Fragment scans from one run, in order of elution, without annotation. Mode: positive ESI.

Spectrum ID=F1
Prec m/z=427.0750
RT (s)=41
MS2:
307.0362 <12>
279.0402 <100>
262.0331 <15>
261.0298 <59>
237.0321 <23>
202.0122 <10>
191.0365 <15>
185.0126 <9>
170.9977 <15>
138.0566 <11>

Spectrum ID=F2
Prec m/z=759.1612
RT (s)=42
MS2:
603.1411 <42>
484.1060 <32>
483.1022 <100>
436.0532 <16>
435.0529 <29>
419.0457 <17>
417.0457 <33>
321.0497 <42>
279.0390 <41>
261.0305 <16>

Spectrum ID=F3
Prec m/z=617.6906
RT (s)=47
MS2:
558.0157 <41>
540.0135 <74>
477.9872 <100>
455.9865 <24>
415.9845 <33>
380.3332 <24>
374.1138 <38>
351.9700 <25>
321.0511 <41>
296.0344 <24>

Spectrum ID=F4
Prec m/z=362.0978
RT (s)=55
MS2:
347.0912 <68>
279.0357 <89>
249.0437 <59>
203.0540 <74>
200.0466 <58>
191.0401 <97>
182.9930 <57>
145.0498 <63>
123.0034 <64>
105.0327 <100>

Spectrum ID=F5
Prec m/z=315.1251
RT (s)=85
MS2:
268.0874 <6>
228.9459 <7>
216.1275 <14>
207.0511 <6>
203.0580 <7>
185.0475 <6>
167.0229 <13>
149.0590 <100>
106.0396 <9>
105.0329 <18>

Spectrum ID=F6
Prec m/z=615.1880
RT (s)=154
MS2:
479.8822 <3>
338.1083 <33>
337.1057 <100>
301.0724 <22>

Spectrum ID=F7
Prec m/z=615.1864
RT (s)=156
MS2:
339.1139 <5>
338.1056 <26>
337.1048 <100>
301.0727 <13>
279.0938 <3>

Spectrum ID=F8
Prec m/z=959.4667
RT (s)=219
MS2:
858.9067 <7>
672.8232 <6>
385.2456 <12>
301.6728 <6>
288.1803 <8>
287.1794 <15>
286.1760 <100>
211.1467 <29>
183.1484 <24>
143.1142 <6>

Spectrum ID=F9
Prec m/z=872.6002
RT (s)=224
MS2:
287.1801 <30>
286.1761 <100>
244.0944 <13>
228.1703 <21>
211.1451 <18>
189.1201 <10>
185.1252 <11>
183.1471 <16>
157.1327 <47>
86.0979 <14>

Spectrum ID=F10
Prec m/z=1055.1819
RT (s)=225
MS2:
979.8156 <10>
978.8067 <12>
302.1739 <11>
244.0893 <9>
229.1755 <16>
228.1711 <100>
211.1446 <27>
184.1496 <11>
183.1492 <29>
172.9779 <15>

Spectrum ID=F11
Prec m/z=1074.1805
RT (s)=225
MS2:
979.4952 <7>
979.1433 <12>
978.7854 <14>
845.7068 <8>
287.1809 <9>
286.1757 <100>
244.0938 <10>
211.1497 <14>
183.1497 <24>
138.0577 <8>

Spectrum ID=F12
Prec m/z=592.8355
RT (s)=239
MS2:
582.3643 <33>
444.2394 <46>
339.2033 <30>
244.1658 <48>
226.1174 <100>
217.1338 <46>
197.1031 <23>
185.0926 <24>
181.0971 <34>
120.0802 <29>

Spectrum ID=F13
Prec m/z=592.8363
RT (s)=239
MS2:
582.3572 <36>
507.2219 <35>
484.7841 <27>
444.2377 <54>
244.1658 <66>
226.1187 <100>
217.1337 <41>
198.1268 <28>
120.0792 <37>
115.0874 <28>

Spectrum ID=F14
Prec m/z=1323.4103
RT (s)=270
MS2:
1323.4142 <100>
834.5589 <16>
622.3977 <17>
608.3693 <25>
509.3062 <20>
495.2951 <17>
366.1370 <21>
204.0844 <18>
197.1334 <28>
169.1337 <16>

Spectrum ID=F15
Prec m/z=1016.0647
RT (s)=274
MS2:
862.4751 <62>
622.3936 <60>
572.3307 <61>
509.3083 <62>
396.2244 <76>
325.1861 <83>
282.1815 <42>
205.1186 <54>
197.1280 <51>
169.1335 <100>

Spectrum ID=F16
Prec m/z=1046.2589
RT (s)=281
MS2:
883.4980 <45>
776.4686 <41>
584.8035 <33>
584.3084 <40>
566.3256 <40>
453.2404 <51>
410.2379 <46>
367.2358 <44>
268.1674 <65>
226.1184 <100>

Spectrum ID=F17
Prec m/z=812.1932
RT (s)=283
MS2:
410.2396 <31>
340.1800 <29>
245.1304 <56>
227.1050 <53>
226.1188 <100>
211.1456 <74>
183.1511 <46>
136.0754 <70>
129.1012 <36>
115.0876 <34>

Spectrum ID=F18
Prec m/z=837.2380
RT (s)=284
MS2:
340.1834 <29>
282.1794 <28>
268.1670 <43>
245.1291 <35>
233.1260 <30>
226.1186 <100>
211.1441 <37>
183.1484 <53>
136.0754 <32>
115.0879 <33>

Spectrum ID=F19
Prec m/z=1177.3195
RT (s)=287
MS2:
1072.5531 <45>
1072.0621 <61>
1071.5608 <52>
566.3275 <52>
453.2435 <43>
437.2197 <42>
410.2407 <61>
226.1180 <100>
211.1437 <62>
183.1482 <70>

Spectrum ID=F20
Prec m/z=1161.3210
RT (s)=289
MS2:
889.5484 <38>
473.2387 <51>
453.2443 <53>
410.2434 <54>
340.1646 <39>
315.2023 <39>
268.1651 <52>
226.1191 <100>
211.1440 <76>
183.1487 <50>

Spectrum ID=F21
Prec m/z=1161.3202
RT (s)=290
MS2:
619.8234 <39>
578.2971 <32>
410.2405 <34>
344.1987 <31>
340.1640 <38>
268.1674 <34>
226.1195 <100>
211.1439 <48>
198.1235 <30>
183.1486 <45>

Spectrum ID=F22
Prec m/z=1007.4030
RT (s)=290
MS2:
584.3048 <49>
473.2413 <36>
410.2387 <45>
367.2360 <34>
340.1651 <44>
268.1661 <34>
245.1264 <34>
226.1193 <100>
211.1458 <44>
183.1495 <42>

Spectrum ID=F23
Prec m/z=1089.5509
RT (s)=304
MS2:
511.2883 <16>
436.2534 <19>
410.2384 <18>
323.1708 <20>
268.1635 <17>
227.1198 <18>
226.1184 <100>
211.1445 <35>
198.1233 <20>
183.1489 <37>

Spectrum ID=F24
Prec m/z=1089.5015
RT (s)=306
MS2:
598.2963 <20>
440.2473 <20>
436.2541 <38>
410.2405 <20>
354.1797 <25>
323.1718 <28>
226.1191 <100>
211.1442 <52>
198.1242 <33>
183.1493 <45>

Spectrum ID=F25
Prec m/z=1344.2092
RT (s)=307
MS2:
624.3704 <19>
566.3276 <30>
565.2950 <19>
438.2317 <43>
436.2557 <41>
410.2423 <31>
226.1171 <100>
211.1451 <32>
183.1514 <19>
169.0974 <22>

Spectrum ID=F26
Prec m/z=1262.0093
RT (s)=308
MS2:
624.3651 <27>
511.2891 <30>
470.2462 <32>
436.2537 <54>
323.1720 <29>
226.1194 <100>
211.1440 <43>
203.1217 <37>
197.1280 <32>
183.1506 <35>

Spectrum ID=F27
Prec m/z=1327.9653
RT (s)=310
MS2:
1060.6097 <38>
624.3735 <39>
436.2556 <80>
399.2211 <38>
381.2103 <51>
286.1382 <62>
268.1295 <49>
226.1186 <100>
211.1451 <35>
183.1496 <58>

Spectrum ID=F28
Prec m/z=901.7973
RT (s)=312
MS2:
624.3686 <26>
507.2207 <26>
354.1766 <30>
323.1719 <35>
233.1302 <25>
226.1194 <100>
211.1455 <40>
203.1206 <36>
198.1257 <27>
183.1479 <53>

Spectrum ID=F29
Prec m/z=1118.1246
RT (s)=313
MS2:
436.2539 <26>
410.2378 <31>
340.1977 <21>
323.1740 <30>
245.1319 <28>
226.1196 <100>
211.1463 <51>
198.1236 <42>
183.1487 <39>
110.0731 <23>

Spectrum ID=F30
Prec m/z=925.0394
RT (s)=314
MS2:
507.2202 <21>
436.2531 <22>
323.1712 <33>
268.1269 <24>
245.1285 <23>
226.1179 <100>
217.1352 <31>
211.1445 <40>
198.1237 <26>
183.1480 <56>

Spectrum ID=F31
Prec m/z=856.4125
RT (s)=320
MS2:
640.3657 <33>
598.3054 <20>
511.2777 <26>
327.1606 <22>
323.1747 <19>
226.1202 <100>
211.1409 <41>
183.1490 <38>
120.0806 <19>
101.0732 <19>

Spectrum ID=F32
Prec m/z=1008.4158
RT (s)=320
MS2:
453.2539 <27>
436.2514 <39>
354.1756 <29>
227.1189 <28>
226.1187 <100>
211.1462 <33>
198.1213 <39>
183.1507 <44>
169.1349 <26>
129.1067 <27>

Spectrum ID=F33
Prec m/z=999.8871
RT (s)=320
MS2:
624.3672 <22>
327.1629 <21>
323.1698 <25>
228.1334 <17>
226.1192 <100>
211.1456 <39>
198.1287 <17>
197.1246 <19>
183.1496 <31>
169.1325 <19>

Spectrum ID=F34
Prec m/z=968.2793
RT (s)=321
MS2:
367.2332 <31>
354.1758 <26>
323.1717 <30>
268.1627 <19>
245.1274 <31>
226.1177 <100>
211.1421 <72>
198.1220 <39>
183.1488 <73>
169.0952 <25>

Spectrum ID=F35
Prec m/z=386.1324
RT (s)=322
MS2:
386.1299 <39>
305.1300 <9>
293.0824 <8>
271.0950 <8>
231.1231 <43>
230.1143 <31>
229.1084 <100>
215.0905 <17>
214.0857 <9>
180.9083 <8>

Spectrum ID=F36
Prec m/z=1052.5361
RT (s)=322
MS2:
624.3818 <18>
598.2977 <17>
511.2894 <18>
453.2466 <28>
354.1761 <22>
323.1677 <19>
226.1199 <100>
211.1445 <58>
183.1485 <42>
115.0853 <17>

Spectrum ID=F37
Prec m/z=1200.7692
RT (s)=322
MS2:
905.4843 <16>
473.2480 <17>
436.2543 <16>
410.2458 <17>
367.2370 <19>
318.1526 <18>
226.1190 <100>
211.1411 <33>
183.1514 <45>
120.0820 <20>

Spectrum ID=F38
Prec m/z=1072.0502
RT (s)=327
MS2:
624.3655 <41>
598.3013 <30>
511.2852 <33>
436.2538 <39>
354.1791 <32>
323.1704 <38>
268.1646 <32>
226.1199 <100>
211.1448 <84>
183.1513 <33>

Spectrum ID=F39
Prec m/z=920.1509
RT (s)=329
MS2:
640.3811 <21>
624.3713 <26>
484.7852 <23>
448.2248 <26>
354.1779 <29>
327.1639 <22>
323.1712 <25>
226.1209 <100>
211.1435 <37>
183.1488 <41>

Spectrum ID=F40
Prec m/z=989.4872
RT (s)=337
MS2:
946.5299 <29>
624.3677 <20>
436.2592 <24>
354.1801 <31>
327.1642 <25>
323.1789 <35>
243.1455 <27>
226.1176 <100>
183.1509 <83>
169.1294 <32>

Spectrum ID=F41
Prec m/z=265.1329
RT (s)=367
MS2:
265.1316 <100>
249.1334 <3>
248.1272 <5>
247.1218 <66>
230.1167 <5>
229.1099 <17>
211.0993 <11>
203.1430 <3>
197.0851 <2>
127.0275 <2>

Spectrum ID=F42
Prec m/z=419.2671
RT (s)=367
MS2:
283.1425 <10>
266.1390 <10>
265.1320 <100>
248.1253 <5>
247.1219 <41>
229.1110 <9>
211.1012 <10>

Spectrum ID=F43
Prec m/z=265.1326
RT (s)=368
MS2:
265.1323 <100>
248.1231 <7>
247.1236 <97>
230.1148 <10>
229.1087 <29>
211.1015 <26>
159.0347 <8>
138.9905 <5>
106.0754 <6>
105.0314 <4>

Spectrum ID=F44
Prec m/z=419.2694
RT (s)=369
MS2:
283.1430 <13>
282.9130 <5>
281.0641 <5>
275.1460 <5>
266.1363 <8>
265.1321 <100>
247.1207 <41>
229.1093 <24>
211.0990 <10>
105.0337 <6>

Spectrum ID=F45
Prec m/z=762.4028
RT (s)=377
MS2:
546.3156 <12>
517.3175 <30>
516.3068 <100>
498.3091 <10>
392.3217 <11>
276.0632 <25>
220.0338 <20>
184.0736 <41>
152.0667 <15>
122.0602 <14>

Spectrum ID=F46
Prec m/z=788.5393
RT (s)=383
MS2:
687.9886 <4>
661.0561 <3>
612.7082 <4>
605.5502 <13>
604.5353 <14>
603.5366 <39>
524.8203 <3>
185.0775 <6>
184.0725 <100>
149.1332 <4>

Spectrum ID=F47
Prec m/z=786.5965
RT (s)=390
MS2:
786.5892 <8>
604.5364 <7>
603.5378 <23>
542.3226 <17>
341.3007 <4>
276.0655 <10>
267.2657 <5>
185.0791 <11>
184.0727 <100>
124.9972 <9>

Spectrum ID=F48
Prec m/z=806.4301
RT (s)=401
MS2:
608.3575 <15>
590.3428 <10>
561.3342 <18>
560.3379 <77>
542.3293 <23>
342.3130 <25>
341.3047 <100>
220.0406 <18>
188.0902 <12>
152.0699 <21>

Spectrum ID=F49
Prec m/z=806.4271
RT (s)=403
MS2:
590.3454 <12>
561.3338 <21>
560.3347 <92>
542.3267 <27>
341.3044 <100>
294.0801 <14>
220.0378 <13>
208.0025 <8>
152.0726 <20>
140.0804 <8>

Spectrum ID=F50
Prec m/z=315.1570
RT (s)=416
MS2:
311.1749 <6>
309.1375 <7>
293.1649 <24>
276.1549 <9>
275.1525 <100>
257.1417 <24>
239.1323 <15>
179.0512 <7>
149.0594 <12>
105.0319 <15>

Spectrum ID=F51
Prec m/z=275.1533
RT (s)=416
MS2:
275.1539 <100>
258.1468 <4>
257.1422 <29>
240.1349 <4>
239.1339 <17>
223.1521 <3>
215.1082 <2>
205.0758 <2>
190.9632 <2>
99.9806 <2>

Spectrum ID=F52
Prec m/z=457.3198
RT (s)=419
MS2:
311.1729 <8>
294.1713 <3>
293.1631 <41>
277.1867 <7>
276.1575 <9>
275.1530 <100>
257.1436 <17>
239.1308 <10>

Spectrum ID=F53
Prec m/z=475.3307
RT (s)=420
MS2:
457.3176 <7>
439.3070 <4>
311.1821 <6>
294.1675 <8>
293.1653 <42>
276.1571 <10>
275.1527 <100>
258.1476 <5>
257.1394 <18>
239.1324 <14>

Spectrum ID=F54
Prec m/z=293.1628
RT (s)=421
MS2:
293.1612 <39>
276.1515 <9>
275.1541 <100>
258.1439 <5>
257.1462 <31>
244.0963 <5>
240.1376 <5>
239.1322 <21>
193.1091 <5>
137.0313 <4>

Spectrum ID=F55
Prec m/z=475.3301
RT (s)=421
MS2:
339.2220 <3>
311.1721 <9>
293.1626 <32>
276.1539 <4>
275.1529 <100>
267.0873 <3>
262.0583 <3>
257.1455 <20>
239.1346 <9>
220.0393 <3>

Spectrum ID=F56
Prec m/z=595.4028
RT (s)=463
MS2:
337.1967 <4>
336.1942 <23>
335.1900 <100>
319.1755 <3>
318.1826 <14>
317.1801 <71>

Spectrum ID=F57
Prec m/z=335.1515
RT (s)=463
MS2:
318.1827 <20>
317.1791 <100>
189.0029 <17>
174.9883 <15>
171.0052 <14>
169.0208 <14>
165.0019 <15>
149.0583 <15>
143.0021 <16>
140.9853 <20>

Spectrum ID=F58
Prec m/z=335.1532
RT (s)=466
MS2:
317.1789 <100>
297.1429 <17>
205.0170 <17>
189.0030 <34>
186.9987 <26>
185.0132 <27>
153.0263 <18>
149.0129 <19>
142.9812 <31>
140.9846 <19>

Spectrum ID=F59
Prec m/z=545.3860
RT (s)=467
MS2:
358.2136 <4>
353.1926 <5>
337.2243 <5>
336.1974 <29>
335.1914 <100>
321.2323 <6>
318.1806 <6>
317.1798 <97>
302.1996 <5>
153.9551 <4>

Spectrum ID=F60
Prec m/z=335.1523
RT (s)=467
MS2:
318.1790 <36>
317.1785 <100>
191.0007 <35>
189.0052 <25>
174.9927 <40>
170.9743 <20>
153.9926 <28>
149.0107 <29>
146.9963 <33>
140.9816 <30>

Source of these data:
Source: Homo sapiens
Acquired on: maXis
Sample: method: positive ESI, C18 RP-UPLC, maXis Impact, 10 uL injection; material: breast milk; clinical group: healthy; extract: methanol-water (4:1)
